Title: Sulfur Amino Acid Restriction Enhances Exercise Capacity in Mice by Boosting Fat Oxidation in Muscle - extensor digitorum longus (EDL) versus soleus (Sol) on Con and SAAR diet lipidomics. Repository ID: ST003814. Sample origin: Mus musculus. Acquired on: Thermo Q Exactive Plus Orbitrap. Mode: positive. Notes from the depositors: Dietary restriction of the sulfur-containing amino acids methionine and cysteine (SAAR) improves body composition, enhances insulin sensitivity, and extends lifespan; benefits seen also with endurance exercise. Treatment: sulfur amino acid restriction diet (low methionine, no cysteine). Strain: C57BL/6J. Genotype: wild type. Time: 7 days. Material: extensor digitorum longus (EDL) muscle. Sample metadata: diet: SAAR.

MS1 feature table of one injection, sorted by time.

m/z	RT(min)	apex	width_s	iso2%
836.178	5.93	3.7e5	7	-
791.817	5.93	3.5e5	10	-
653.655	5.93	3.4e5	10	-
821.168	5.93	3.4e5	7	-
642.900	5.93	3.1e5	7	-
806.492	5.93	3.1e5	7	-
657.388	5.93	2.9e5	20	-
325.143	5.93	2.7e5	8	-
816.843	5.95	1.2e6	7	-
801.833	5.95	1.2e6	7	-
682.400	5.95	1.2e6	20	-
605.278	5.95	1.1e6	17	-
628.148	5.95	1.0e6	7	-
606.135	5.95	9.1e5	7	-
617.141	5.95	9.1e5	6	-
605.884	5.95	7.9e5	7	-
616.890	5.95	7.3e5	7	-
631.642	5.95	4.6e5	7	-
620.636	5.95	4.0e5	8	-
664.662	5.95	3.8e5	10	-
620.385	5.95	3.8e5	10	-
700.411	5.95	3.4e5	21	-
850.854	5.95	2.8e5	6	-
748.396	5.98	2.0e6	18	-
845.859	5.98	9.9e5	6	-
831.184	5.98	9.2e5	7	-
639.154	5.98	8.9e5	7	-
822.432	5.98	8.2e5	17	-
627.897	5.98	7.6e5	8	-
679.314	5.98	7.3e5	18	-
638.903	5.98	7.0e5	7	-
266.172	5.98	5.4e5	10	-
609.367	5.98	4.9e5	35	-
753.351	5.98	4.0e5	18	-
642.649	5.98	3.8e5	6	-
653.405	5.98	3.4e5	6	-
675.668	5.98	3.3e5	7	-
686.675	5.98	3.0e5	7	-
896.469	5.98	2.7e5	11	-
527.289	6.00	1.4e6	21	-
